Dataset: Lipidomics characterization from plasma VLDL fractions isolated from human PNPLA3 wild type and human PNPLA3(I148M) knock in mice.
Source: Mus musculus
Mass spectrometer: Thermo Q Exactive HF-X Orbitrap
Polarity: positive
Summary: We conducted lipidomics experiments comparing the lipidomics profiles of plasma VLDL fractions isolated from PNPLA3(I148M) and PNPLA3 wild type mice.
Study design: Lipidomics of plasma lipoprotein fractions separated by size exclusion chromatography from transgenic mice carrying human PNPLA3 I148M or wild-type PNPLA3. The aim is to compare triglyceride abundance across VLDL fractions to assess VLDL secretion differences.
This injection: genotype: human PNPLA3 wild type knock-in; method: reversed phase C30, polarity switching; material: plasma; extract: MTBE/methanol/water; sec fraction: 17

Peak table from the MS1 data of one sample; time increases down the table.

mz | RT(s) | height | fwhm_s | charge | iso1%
769.596 | 1006 | 4.6e5 | 12 | 1 | 50
665.599 | 1006 | 1.6e5 | 38 | - | -
215.175 | 1006 | 1.6e5 | 131 | - | -
293.197 | 1006 | 1.2e5 | 46 | - | -
307.249 | 1006 | 1.6e5 | 157 | - | -
726.611 | 1006 | 1.4e5 | 40 | - | -
343.045 | 1006 | 1.3e5 | 8 | - | -
245.136 | 1006 | 1.1e5 | 7 | - | -
409.255 | 1006 | 1.1e5 | 17 | - | -
489.478 | 1007 | 1.7e5 | 30 | - | -
228.146 | 1007 | 1.6e5 | 18 | - | -
1071.939 | 1007 | 1.4e5 | 35 | - | -
689.643 | 1007 | 1.4e5 | 25 | - | -
372.280 | 1007 | 1.3e5 | 14 | - | -
333.240 | 1007 | 1.3e5 | 26 | - | -
271.176 | 1007 | 1.3e5 | 26 | - | -
546.285 | 1008 | 1.5e5 | 42 | - | -
235.191 | 1008 | 1.2e5 | 9 | - | -
407.335 | 1008 | 1.1e5 | 10 | - | -
241.202 | 1009 | 2.9e5 | 432 | - | -
758.223 | 1009 | 1.6e5 | 16 | - | -
305.029 | 1009 | 1.4e5 | 101 | - | -
790.589 | 1009 | 1.3e5 | 35 | - | -
251.125 | 1011 | 1.5e5 | 13 | - | -
341.230 | 1011 | 1.5e5 | 16 | - | -
703.540 | 1011 | 1.4e5 | 70 | - | -
378.321 | 1012 | 1.2e5 | 10 | - | -
453.325 | 1013 | 1.8e5 | 174 | - | -
343.245 | 1014 | 1.4e5 | 14 | - | -
751.633 | 1014 | 1.2e5 | 11 | - | -
740.579 | 1015 | 1.3e5 | 11 | - | -
564.555 | 1015 | 1.3e5 | 13 | - | -
327.008 | 1015 | 1.3e5 | 37 | - | -
617.635 | 1015 | 1.2e5 | 11 | - | -
266.147 | 1016 | 1.5e5 | 15 | - | -
321.264 | 1016 | 1.4e5 | 5 | - | -
224.916 | 1017 | 1.3e5 | 16 | - | -
241.070 | 1017 | 1.3e5 | 47 | - | -
272.969 | 1017 | 1.2e5 | 10 | - | -
337.160 | 1017 | 1.1e5 | 11 | - | -
248.124 | 1018 | 1.7e5 | 251 | - | -
408.332 | 1018 | 1.2e5 | 20 | - | -
261.196 | 1019 | 1.3e5 | 15 | - | -
323.219 | 1019 | 1.2e5 | 27 | - | -
508.491 | 1020 | 2.4e5 | 109 | - | -
297.167 | 1020 | 1.7e5 | 151 | - | -
409.198 | 1020 | 1.5e5 | 19 | - | -
770.689 | 1020 | 1.5e5 | 17 | - | -
620.599 | 1020 | 1.4e5 | 10 | - | -
220.935 | 1020 | 1.4e5 | 13 | - | -
221.101 | 1020 | 1.3e5 | 17 | - | -
413.323 | 1020 | 1.3e5 | 8 | - | -
283.070 | 1020 | 1.3e5 | 10 | - | -
263.149 | 1020 | 1.1e5 | 7 | - | -
240.190 | 1021 | 1.4e5 | 40 | - | -
344.047 | 1021 | 1.2e5 | 8 | - | -
279.158 | 1021 | 1.4e5 | 8 | - | -
214.180 | 1021 | 1.4e5 | 216 | - | -
275.147 | 1021 | 1.3e5 | 16 | - | -
277.069 | 1022 | 1.6e5 | 40 | - | -
209.165 | 1022 | 1.2e5 | 19 | - | -
430.364 | 1023 | 1.2e5 | 7 | - | -
242.035 | 1023 | 1.1e5 | 6 | - | -
321.203 | 1024 | 1.3e5 | 8 | - | -
226.174 | 1025 | 5.2e5 | 423 | - | -
210.160 | 1025 | 1.7e5 | 35 | - | -
243.019 | 1025 | 1.5e5 | 111 | - | -
291.254 | 1025 | 1.4e5 | 62 | - | -
219.086 | 1025 | 1.4e5 | 43 | - | -
409.255 | 1025 | 1.3e5 | 18 | - | -
732.547 | 1025 | 1.3e5 | 19 | - | -
224.916 | 1025 | 1.2e5 | 33 | - | -
251.223 | 1025 | 1.2e5 | 5 | - | -
552.478 | 1026 | 4.8e5 | 11 | 1 | 38
578.571 | 1026 | 2.8e5 | 89 | - | -
754.695 | 1026 | 2.4e5 | 6 | - | -
252.145 | 1026 | 1.8e5 | 372 | - | -
381.340 | 1026 | 1.8e5 | 44 | - | -
228.146 | 1026 | 1.5e5 | 24 | - | -
496.385 | 1026 | 1.4e5 | 25 | - | -
364.305 | 1026 | 1.3e5 | 15 | - | -
227.212 | 1026 | 1.3e5 | 64 | - | -
585.477 | 1026 | 1.2e5 | 6 | - | -
961.832 | 1028 | 4.1e5 | 8 | 1 | 63
939.849 | 1028 | 3.9e5 | 7 | 1 | 82
370.355 | 1028 | 3.0e5 | 9 | - | -
729.688 | 1028 | 2.5e5 | 8 | 1 | 71
728.677 | 1028 | 1.7e5 | 5 | - | -
782.725 | 1028 | 1.1e5 | 5 | - | -
286.237 | 1028 | 1.1e5 | 14 | - | -
476.307 | 1028 | 1.3e5 | 18 | - | -
843.767 | 1028 | 1.2e5 | 4 | - | -
216.146 | 1028 | 1.2e5 | 8 | - | -
489.478 | 1028 | 1.1e5 | 13 | - | -
270.156 | 1028 | 1.1e5 | 11 | - | -
703.540 | 1029 | 1.4e5 | 19 | - | -
341.157 | 1029 | 1.1e5 | 11 | - | -
558.488 | 1030 | 5.2e5 | 10 | 1 | 39
297.167 | 1030 | 1.4e5 | 8 | - | -
339.214 | 1030 | 1.3e5 | 47 | - | -
294.228 | 1030 | 1.1e5 | 4 | - | -
549.484 | 1031 | 2.4e5 | 18 | - | -
510.403 | 1031 | 1.2e5 | 16 | - | -
258.156 | 1032 | 1.5e5 | 74 | - | -
372.280 | 1032 | 1.5e5 | 23 | - | -
620.599 | 1032 | 1.4e5 | 16 | - | -
453.398 | 1033 | 1.6e5 | 264 | - | -
557.446 | 1033 | 1.6e5 | 18 | - | -
214.090 | 1034 | 1.3e5 | 33 | - | -
203.150 | 1034 | 1.2e5 | 5 | - | -
353.193 | 1034 | 1.2e5 | 9 | - | -
537.526 | 1034 | 1.1e5 | 10 | - | -
255.145 | 1035 | 1.4e5 | 73 | - | -
204.124 | 1035 | 1.3e5 | 18 | - | -
585.477 | 1035 | 1.2e5 | 6 | - | -
274.201 | 1035 | 1.2e5 | 24 | - | -
577.568 | 1035 | 4.5e5 | 142 | - | -
343.224 | 1035 | 1.4e5 | 198 | - | -
207.149 | 1035 | 1.3e5 | 27 | - | -
770.690 | 1035 | 1.2e5 | 6 | - | -
291.254 | 1035 | 1.2e5 | 11 | - | -
343.246 | 1035 | 1.1e5 | 13 | - | -
210.179 | 1036 | 2.0e5 | 435 | - | -
425.287 | 1037 | 2.2e5 | 403 | - | -
241.096 | 1037 | 1.5e5 | 34 | - | -
409.198 | 1037 | 1.3e5 | 4 | - | -
266.223 | 1037 | 1.2e5 | 11 | - | -
790.589 | 1037 | 1.2e5 | 11 | - | -
668.617 | 1037 | 1.2e5 | 25 | - | -
564.555 | 1038 | 1.5e5 | 33 | - | -
261.196 | 1038 | 1.2e5 | 9 | - | -
277.202 | 1038 | 1.2e5 | 24 | - | -
413.324 | 1038 | 1.2e5 | 19 | - | -
321.264 | 1039 | 1.4e5 | 5 | - | -
366.139 | 1039 | 1.4e5 | 22 | - | -
222.135 | 1039 | 1.3e5 | 43 | - | -
494.476 | 1039 | 1.3e5 | 18 | - | -
246.120 | 1039 | 1.2e5 | 9 | - | -
221.101 | 1040 | 1.4e5 | 24 | - | -
341.230 | 1040 | 1.3e5 | 14 | - | -
759.673 | 1040 | 1.2e5 | 11 | - | -
329.157 | 1040 | 1.1e5 | 16 | - | -
517.510 | 1041 | 1.4e5 | 10 | - | -
281.172 | 1041 | 1.3e5 | 51 | - | -
270.156 | 1041 | 1.1e5 | 5 | - | -
222.171 | 1042 | 1.1e5 | 11 | - | -
601.473 | 1042 | 1.3e5 | 9 | - | -
219.086 | 1043 | 1.5e5 | 57 | - | -
378.321 | 1043 | 1.3e5 | 14 | - | -
245.172 | 1043 | 1.2e5 | 8 | - | -
240.181 | 1043 | 1.1e5 | 12 | - | -
251.223 | 1043 | 1.1e5 | 9 | - | -
456.420 | 1044 | 2.0e5 | 8 | - | -
295.213 | 1044 | 1.7e5 | 44 | - | -
279.158 | 1044 | 1.4e5 | 25 | - | -
302.234 | 1044 | 1.3e5 | 28 | - | -
306.031 | 1045 | 1.5e5 | 96 | - | -
432.238 | 1046 | 1.3e5 | 23 | - | -
740.579 | 1046 | 1.2e5 | 7 | - | -
337.160 | 1047 | 1.3e5 | 21 | - | -
409.198 | 1047 | 1.3e5 | 11 | - | -
333.240 | 1047 | 1.2e5 | 18 | - | -
215.220 | 1047 | 1.1e5 | 18 | - | -
209.165 | 1048 | 1.6e5 | 14 | - | -
211.093 | 1048 | 1.3e5 | 4 | - | -
617.635 | 1048 | 1.3e5 | 28 | - | -
251.125 | 1048 | 1.3e5 | 21 | - | -
215.175 | 1049 | 1.3e5 | 17 | - | -
360.324 | 1049 | 1.3e5 | 20 | - | -
230.175 | 1049 | 1.2e5 | 5 | - | -
593.598 | 1050 | 4.6e5 | 6 | 1 | 37
615.581 | 1050 | 3.6e5 | 7 | - | -
1000.902 | 1050 | 1.4e5 | 14 | - | -
770.690 | 1051 | 1.5e5 | 22 | - | -
338.217 | 1051 | 1.5e5 | 89 | - | -
476.306 | 1051 | 1.3e5 | 6 | - | -
679.635 | 1052 | 1.7e5 | 55 | - | -
689.643 | 1052 | 1.7e5 | 25 | - | -
792.672 | 1052 | 1.7e5 | 11 | - | -
323.182 | 1052 | 1.7e5 | 278 | - | -
513.420 | 1052 | 1.5e5 | 21 | - | -
381.149 | 1052 | 1.4e5 | 30 | - | -
413.324 | 1052 | 1.3e5 | 18 | - | -
218.108 | 1052 | 1.2e5 | 24 | - | -
437.193 | 1053 | 1.6e5 | 78 | - | -
339.214 | 1053 | 1.4e5 | 21 | - | -
248.187 | 1053 | 1.4e5 | 28 | - | -
716.552 | 1053 | 1.2e5 | 11 | - | -
771.611 | 1054 | 5.0e5 | 12 | 1 | 55
797.627 | 1054 | 2.1e5 | 6 | - | -
211.093 | 1054 | 1.5e5 | 15 | - | -
274.201 | 1054 | 1.2e5 | 16 | - | -
740.640 | 1055 | 1.6e5 | 10 | - | -
266.147 | 1055 | 1.6e5 | 36 | - | -
240.170 | 1055 | 1.4e5 | 26 | - | -
1071.939 | 1055 | 1.3e5 | 17 | - | -
263.149 | 1055 | 1.2e5 | 12 | - | -
294.228 | 1056 | 1.2e5 | 11 | - | -
564.534 | 1057 | 3.1e5 | 94 | - | -
745.596 | 1057 | 1.7e5 | 10 | - | -
307.249 | 1057 | 1.4e5 | 50 | - | -
216.159 | 1057 | 1.3e5 | 14 | - | -
503.494 | 1057 | 2.7e5 | 173 | - | -
372.280 | 1057 | 1.7e5 | 13 | - | -
620.599 | 1057 | 1.7e5 | 18 | - | -
327.008 | 1057 | 1.4e5 | 43 | - | -
270.156 | 1057 | 1.3e5 | 13 | - | -
277.069 | 1058 | 1.8e5 | 32 | - | -
243.019 | 1058 | 1.7e5 | 25 | - | -
242.035 | 1058 | 1.3e5 | 9 | - | -
240.181 | 1058 | 1.3e5 | 16 | - | -
214.180 | 1059 | 1.6e5 | 11 | - | -
217.120 | 1059 | 1.2e5 | 14 | - | -
956.876 | 1060 | 2.3e5 | 8 | - | -
549.483 | 1060 | 1.4e5 | 15 | - | -
557.446 | 1060 | 1.3e5 | 21 | - | -
248.187 | 1060 | 1.2e5 | 15 | - | -
919.881 | 1061 | 2.2e5 | 5 | - | -
244.140 | 1061 | 1.8e5 | 251 | - | -
409.198 | 1061 | 1.6e5 | 65 | - | -
212.176 | 1061 | 1.3e5 | 18 | - | -
1027.913 | 1061 | 1.2e5 | 4 | - | -
263.186 | 1061 | 1.1e5 | 6 | - | -
541.451 | 1062 | 1.6e5 | 13 | - | -
323.219 | 1062 | 1.5e5 | 57 | - | -
291.254 | 1062 | 1.4e5 | 25 | - | -
280.097 | 1063 | 2.7e5 | 49 | - | -
753.614 | 1063 | 2.2e5 | 5 | - | -
222.135 | 1063 | 1.6e5 | 39 | - | -
723.515 | 1063 | 1.3e5 | 10 | - | -
261.242 | 1063 | 1.2e5 | 8 | - | -
476.307 | 1063 | 1.2e5 | 11 | - | -
494.476 | 1063 | 1.2e5 | 18 | - | -
214.090 | 1064 | 1.6e5 | 45 | - | -
268.102 | 1064 | 1.6e5 | 91 | - | -
429.319 | 1064 | 1.5e5 | 150 | - | -
286.238 | 1064 | 1.5e5 | 12 | - | -
364.305 | 1064 | 1.3e5 | 9 | - | -
246.120 | 1064 | 1.3e5 | 20 | - | -
414.270 | 1064 | 1.6e5 | 132 | - | -
384.347 | 1064 | 1.6e5 | 39 | - | -
211.144 | 1064 | 1.3e5 | 14 | - | -
497.425 | 1064 | 1.2e5 | 10 | - | -
365.192 | 1064 | 1.2e5 | 20 | - | -
263.149 | 1064 | 1.2e5 | 5 | - | -
293.197 | 1065 | 1.3e5 | 12 | - | -
676.603 | 1066 | 3.5e5 | 7 | 1 | 50
366.139 | 1066 | 1.6e5 | 10 | - | -
240.190 | 1066 | 1.6e5 | 12 | - | -
278.160 | 1066 | 1.5e5 | 14 | - | -
204.124 | 1066 | 1.3e5 | 17 | - | -
264.181 | 1067 | 1.2e5 | 15 | - | -
665.600 | 1068 | 2.0e5 | 60 | - | -
452.358 | 1068 | 1.6e5 | 107 | - | -
430.364 | 1068 | 1.4e5 | 25 | - | -
675.659 | 1068 | 1.3e5 | 11 | - | -
235.191 | 1068 | 1.2e5 | 26 | - | -
329.005 | 1069 | 1.3e5 | 13 | - | -
257.172 | 1070 | 1.8e5 | 116 | - | -
212.176 | 1070 | 1.4e5 | 16 | - | -
210.098 | 1070 | 1.3e5 | 13 | - | -
392.288 | 1070 | 1.3e5 | 48 | - | -
390.298 | 1070 | 1.3e5 | 36 | - | -
337.160 | 1071 | 1.4e5 | 9 | - | -
283.070 | 1071 | 1.2e5 | 12 | - | -
801.684 | 1071 | 1.9e5 | 11 | - | -
340.332 | 1071 | 1.4e5 | 53 | - | -
282.117 | 1072 | 1.5e5 | 26 | - | -
279.144 | 1072 | 1.2e5 | 14 | - | -
323.145 | 1073 | 1.7e5 | 119 | - | -
295.213 | 1073 | 1.6e5 | 21 | - | -
281.160 | 1073 | 1.6e5 | 11 | - | -
207.149 | 1073 | 1.5e5 | 17 | - | -
513.420 | 1073 | 1.5e5 | 26 | - | -
341.157 | 1073 | 1.4e5 | 32 | - | -
333.240 | 1073 | 1.3e5 | 11 | - | -
295.224 | 1073 | 1.3e5 | 6 | - | -
321.264 | 1073 | 1.3e5 | 20 | - | -
546.286 | 1074 | 1.5e5 | 69 | - | -
413.324 | 1074 | 1.3e5 | 8 | - | -
208.039 | 1074 | 1.2e5 | 13 | - | -
216.146 | 1074 | 1.1e5 | 5 | - | -
272.185 | 1075 | 1.2e5 | 12 | - | -
204.124 | 1075 | 1.2e5 | 4 | - | -
1055.945 | 1077 | 4.9e5 | 7 | 1 | 70
421.352 | 1077 | 1.8e5 | 82 | - | -
240.171 | 1077 | 1.4e5 | 30 | - | -
667.662 | 1077 | 1.3e5 | 11 | - | -
716.552 | 1077 | 1.2e5 | 11 | - | -
557.446 | 1077 | 1.2e5 | 6 | - | -
1026.933 | 1078 | 2.2e5 | 5 | 1 | 59
1011.916 | 1078 | 1.9e5 | 4 | - | -
668.617 | 1078 | 1.6e5 | 8 | - | -
224.915 | 1078 | 1.4e5 | 20 | - | -
814.715 | 1078 | 1.3e5 | 18 | - | -
496.385 | 1078 | 1.3e5 | 30 | - | -
246.120 | 1078 | 1.2e5 | 15 | - | -
534.544 | 1079 | 2.5e5 | 137 | - | -
744.593 | 1079 | 2.0e5 | 5 | - | -
770.690 | 1079 | 1.7e5 | 21 | - | -
281.233 | 1079 | 1.3e5 | 15 | - | -
240.190 | 1079 | 1.2e5 | 6 | - | -
327.008 | 1079 | 1.4e5 | 15 | - | -
217.120 | 1079 | 1.2e5 | 10 | - | -
541.451 | 1079 | 1.2e5 | 11 | - | -
648.629 | 1080 | 2.1e5 | 14 | - | -
497.424 | 1080 | 1.3e5 | 9 | - | -
274.201 | 1081 | 1.2e5 | 7 | - | -
230.175 | 1081 | 1.2e5 | 4 | - | -
364.305 | 1081 | 1.2e5 | 16 | - | -
353.193 | 1082 | 1.2e5 | 10 | - | -
373.183 | 1083 | 1.3e5 | 45 | - | -
270.156 | 1083 | 1.2e5 | 16 | - | -
266.138 | 1083 | 1.1e5 | 13 | - | -
231.120 | 1084 | 1.8e5 | 312 | - | -
293.209 | 1084 | 1.5e5 | 33 | - | -
335.978 | 1084 | 1.4e5 | 6 | - | -
215.175 | 1085 | 1.8e5 | 42 | - | -
203.150 | 1085 | 1.4e5 | 4 | - | -
365.192 | 1085 | 1.4e5 | 5 | - | -
343.154 | 1085 | 1.4e5 | 25 | - | -
293.172 | 1085 | 1.4e5 | 37 | - | -
256.191 | 1086 | 1.4e5 | 6 | - | -
221.101 | 1086 | 1.4e5 | 22 | - | -
240.153 | 1086 | 1.4e5 | 34 | - | -
271.176 | 1086 | 1.3e5 | 12 | - | -
333.240 | 1086 | 1.3e5 | 6 | - | -
278.160 | 1086 | 1.3e5 | 12 | - | -
243.019 | 1086 | 1.3e5 | 5 | - | -
251.223 | 1086 | 1.2e5 | 13 | - | -
354.285 | 1086 | 1.2e5 | 18 | - | -
323.145 | 1086 | 1.7e5 | 33 | - | -
761.672 | 1086 | 1.7e5 | 19 | - | -
328.254 | 1087 | 4.7e5 | 369 | - | -
399.308 | 1087 | 4.6e5 | 316 | - | -
392.288 | 1087 | 1.4e5 | 16 | - | -
204.124 | 1087 | 1.3e5 | 9 | - | -
240.108 | 1087 | 1.2e5 | 6 | - | -
229.105 | 1088 | 1.5e5 | 66 | - | -
697.660 | 1089 | 1.5e5 | 6 | - | -
494.476 | 1089 | 1.4e5 | 10 | - | -
740.579 | 1089 | 1.4e5 | 8 | - | -
335.219 | 1089 | 1.4e5 | 18 | - | -
557.446 | 1089 | 1.2e5 | 6 | - | -
719.646 | 1090 | 4.0e5 | 11 | 1 | 45
714.689 | 1090 | 2.8e5 | 6 | 1 | 54
321.264 | 1090 | 1.4e5 | 9 | - | -
339.177 | 1091 | 2.2e5 | 440 | - | -
307.249 | 1091 | 1.5e5 | 9 | - | -
381.149 | 1091 | 1.5e5 | 60 | - | -
341.112 | 1091 | 1.4e5 | 11 | - | -
281.160 | 1091 | 1.3e5 | 9 | - | -
283.187 | 1092 | 1.8e5 | 284 | - | -
246.120 | 1092 | 1.3e5 | 5 | - | -
241.070 | 1092 | 1.3e5 | 15 | - | -
263.187 | 1092 | 1.3e5 | 25 | - | -
335.978 | 1092 | 1.2e5 | 11 | - | -
407.335 | 1093 | 1.3e5 | 30 | - | -
1071.940 | 1093 | 1.3e5 | 18 | - | -
510.403 | 1093 | 1.3e5 | 24 | - | -
329.157 | 1093 | 1.2e5 | 11 | - | -
277.202 | 1093 | 1.5e5 | 11 | - | -
263.149 | 1093 | 1.5e5 | 7 | - | -
302.234 | 1093 | 1.4e5 | 25 | - | -
212.176 | 1094 | 1.6e5 | 17 | - | -
384.347 | 1094 | 1.5e5 | 17 | - | -
634.633 | 1094 | 1.4e5 | 22 | - | -
732.547 | 1094 | 1.2e5 | 5 | - | -
280.176 | 1096 | 1.9e5 | 150 | - | -
679.635 | 1096 | 1.6e5 | 24 | - | -
340.332 | 1096 | 1.5e5 | 11 | - | -
339.214 | 1096 | 1.4e5 | 24 | - | -
222.171 | 1096 | 1.4e5 | 16 | - | -
271.176 | 1096 | 1.3e5 | 10 | - | -
228.117 | 1096 | 1.1e5 | 14 | - | -
305.029 | 1097 | 1.4e5 | 45 | - | -
282.117 | 1097 | 1.3e5 | 15 | - | -
331.209 | 1098 | 1.6e5 | 152 | - | -
496.385 | 1098 | 1.3e5 | 9 | - | -
240.108 | 1098 | 1.2e5 | 5 | - | -
961.832 | 1099 | 1.5e5 | 9 | - | -
497.424 | 1099 | 1.4e5 | 32 | - | -
224.915 | 1099 | 1.4e5 | 11 | - | -
353.230 | 1099 | 1.2e5 | 11 | - | -
217.120 | 1099 | 1.2e5 | 11 | - | -
263.149 | 1100 | 1.4e5 | 5 | - | -
785.689 | 1100 | 1.2e5 | 9 | - | -
632.579 | 1100 | 1.2e5 | 10 | - | -
258.156 | 1100 | 1.6e5 | 79 | - | -
815.700 | 1101 | 3.6e5 | 11 | 1 | 66
261.196 | 1101 | 1.4e5 | 35 | - | -
365.192 | 1101 | 1.3e5 | 14 | - | -
245.136 | 1101 | 1.3e5 | 8 | - | -
240.190 | 1101 | 1.2e5 | 13 | - | -
243.182 | 1101 | 1.1e5 | 10 | - | -
311.144 | 1102 | 1.3e5 | 18 | - | -
315.122 | 1102 | 1.3e5 | 10 | - | -
576.515 | 1103 | 2.0e5 | 115 | - | -
339.214 | 1103 | 1.5e5 | 5 | - | -
660.610 | 1103 | 1.4e5 | 28 | - | -
